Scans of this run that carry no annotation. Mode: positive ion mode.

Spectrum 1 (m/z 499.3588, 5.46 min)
83.0800	4
151.9689	4
155.0920	3
166.9662	3
171.1163	5
173.0145	4
183.1676	5
217.1187	3
221.1139	4
273.9409	3
291.0611	3
301.2857	4
307.2210	3
308.2311	3
325.2407	3
339.3358	4
382.2747	3
402.1971	4
403.2384	5
403.8750	5
417.2685	3
425.2943	3
431.4340	4
434.3030	3
443.2609	4
463.3221	3
468.1239	4
475.3964	6
478.3712	3
483.3441	5
496.3531	7
497.0039	3
497.2824	26
497.3535	15
497.4349	3
499.3640	100

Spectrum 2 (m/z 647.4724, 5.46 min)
87.0431	7
99.0803	7
117.0887	6
133.0839	6
137.0975	8
156.0097	4
164.0868	5
175.1347	4
176.1363	7
204.1454	5
211.0965	5
277.1070	6
322.2180	5
333.2178	6
337.0582	5
337.1028	100
338.1017	16
347.1903	6
348.1932	7
349.2026	5
381.3246	6
402.2847	7
445.0371	5
479.3589	7
501.2285	5
525.0341	5
573.3824	5
613.3474	5
634.4188	8
643.8783	6
644.4092	5
644.4819	5
645.3649	5
645.4335	13
645.4725	7
647.4763	65

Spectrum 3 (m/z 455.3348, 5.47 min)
85.0924	4
121.0993	3
123.1091	4
133.0934	4
147.1094	6
173.0914	5
175.1452	5
183.0942	5
197.9179	4
200.9294	5
209.1943	5
223.9843	5
229.1595	4
233.2222	5
237.1065	4
241.1645	4
247.1816	4
263.2012	4
289.1426	4
293.2263	5
301.2144	4
337.1359	4
355.2790	4
357.2832	4
365.2842	4
385.2502	3
391.1725	6
394.9696	4
405.3902	5
409.3074	7
425.3804	4
437.3344	6
452.4784	4
453.3377	11
453.4035	4
455.3343	100

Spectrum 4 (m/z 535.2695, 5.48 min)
133.0803	4
188.1054	4
199.0970	3
201.1093	3
224.0585	3
225.0865	3
235.1035	3
251.0448	4
287.1556	3
307.1074	6
316.2360	3
355.0630	3
361.8661	3
363.1743	10
364.1807	3
390.8415	3
403.1932	3
405.1995	3
419.2316	8
428.3603	3
434.2390	5
475.3102	10
487.1980	3
493.3278	13
494.3349	3
495.0050	3
495.3203	3
495.3803	3
497.2806	6
498.2802	3
507.2657	5
532.3813	5
533.2477	4
533.3387	8
533.3932	9
535.2701	100

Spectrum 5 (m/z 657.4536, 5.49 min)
117.0846	4
164.9205	3
257.2373	3
293.1731	4
315.2662	3
340.1134	3
349.1951	3
374.0416	3
385.1100	3
394.3142	4
397.3190	4
416.2742	3
425.2786	4
426.4032	3
440.2976	4
447.1993	3
468.3846	4
495.2890	5
514.3922	4
518.4515	3
545.6968	3
557.9819	4
586.3032	3
591.2112	4
611.4150	3
613.3520	4
619.1495	4
619.5901	3
625.4536	3
638.5437	3
654.4656	4
654.5036	10
655.4182	4
655.4833	4
655.5187	5
657.4545	100

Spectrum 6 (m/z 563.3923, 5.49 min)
109.0980	6
165.0833	12
193.1546	6
207.1004	17
207.1331	100
207.1729	8
209.1091	7
221.1072	8
221.1318	10
238.1159	8
247.2360	7
249.1389	27
251.1221	23
252.1284	7
261.1095	7
264.1296	6
265.2551	23
266.1451	17
266.2621	6
267.1559	26
283.2665	16
283.8868	6
298.1388	32
337.2175	6
349.2367	6
354.2155	8
388.2712	6
409.2571	10
437.0815	8
469.7844	6
560.4295	38
560.4844	6
561.3228	10
561.3798	12
561.4277	17
563.3911	61

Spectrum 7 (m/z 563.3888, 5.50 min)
133.0822	12
153.1251	5
165.0858	9
179.0664	5
196.1368	5
207.0941	10
207.1332	100
208.1390	7
209.1189	7
215.1859	6
249.1501	11
250.1538	5
251.1256	15
265.2495	17
266.1462	8
267.1569	21
267.9077	5
274.9346	4
298.0584	5
298.1301	9
299.3125	5
309.2585	8
310.3134	4
327.3288	4
337.2299	7
366.3069	5
379.2738	5
381.1567	5
489.4124	5
545.1246	5
547.4095	5
560.4108	7
560.4564	8
561.3519	7
561.4084	14
563.3915	30

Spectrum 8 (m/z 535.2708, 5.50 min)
123.0359	4
177.1249	6
219.1147	4
221.1374	5
251.0474	4
282.2749	6
363.1741	13
364.1756	13
372.0789	6
378.9990	5
381.1609	5
382.1719	4
419.2347	14
420.2339	4
429.9009	6
433.2330	10
437.2630	5
447.2139	7
475.2394	4
475.2939	14
476.3062	7
479.2464	6
493.3204	8
494.3033	5
495.3365	7
497.2839	17
497.3704	4
501.4070	5
507.2884	5
507.3771	4
527.2928	5
532.3890	8
533.2526	5
533.3432	10
533.3797	13
535.2686	100

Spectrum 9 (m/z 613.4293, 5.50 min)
109.0996	4
153.1239	4
167.1087	3
179.1022	5
196.0994	4
231.2113	4
233.1594	6
245.1461	3
253.0418	4
254.1384	4
284.1922	4
290.8626	3
311.1106	3
315.2928	4
327.1378	4
328.2353	9
364.1884	4
371.0933	5
401.3611	4
411.3276	3
429.6681	3
523.3367	3
533.1661	4
548.9756	3
564.4907	3
570.2503	3
577.4724	4
584.8905	4
587.0240	3
588.2918	4
610.3306	4
610.4199	5
611.2286	5
611.4176	9
611.8933	9
613.4309	100

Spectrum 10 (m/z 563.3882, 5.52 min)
117.0870	9
125.0517	8
158.9951	8
186.1185	9
196.0018	9
203.0524	9
207.0944	33
207.1317	100
208.1019	11
208.1474	10
213.1089	7
245.1396	7
249.1412	7
251.1200	15
252.1397	18
253.1337	8
265.2493	7
266.1431	16
267.1585	30
268.1489	8
281.2808	9
282.2774	14
298.1416	46
299.1438	18
299.2319	9
333.0047	9
337.2507	9
349.0178	8
374.0475	8
409.2509	9
470.3640	7
547.5356	10
560.3680	10
561.3622	19
561.4035	15
563.3907	41

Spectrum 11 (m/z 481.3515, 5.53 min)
167.0669	3
175.1109	3
183.9979	3
199.1219	4
206.9702	2
207.1432	2
239.2419	3
245.0323	3
255.2052	2
261.1111	3
264.1803	3
268.9311	2
280.9362	2
309.1989	3
313.2661	2
338.1095	2
396.9771	3
397.3374	3
401.0530	3
423.3957	3
432.9653	2
437.2941	2
439.3539	3
441.3357	2
443.3532	4
455.1025	3
463.3766	3
464.1519	2
478.3218	2
478.3710	5
479.2581	2
479.3500	4
479.3761	10
481.3516	100

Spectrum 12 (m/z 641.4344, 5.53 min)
115.0718	5
118.0885	4
121.0198	4
139.0675	5
162.9926	5
175.1323	4
195.1471	4
205.0812	6
217.1975	4
229.0834	4
256.1776	6
262.1932	4
263.0112	4
278.1026	4
283.2571	4
291.2198	3
325.1939	7
354.0794	4
390.2689	4
407.3015	4
444.2514	4
448.2952	5
449.3340	4
505.3464	4
562.1577	4
601.9848	4
615.1989	5
623.2979	5
630.9152	5
637.9177	5
638.3681	9
638.4277	4
638.5175	5
639.3995	9
639.5627	4
641.4357	100

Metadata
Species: Homo sapiens
MS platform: maXis
Study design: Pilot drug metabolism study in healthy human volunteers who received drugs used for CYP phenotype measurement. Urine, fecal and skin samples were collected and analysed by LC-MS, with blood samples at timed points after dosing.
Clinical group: healthy
Material: feces
Title: DrugMetabolism
Keywords: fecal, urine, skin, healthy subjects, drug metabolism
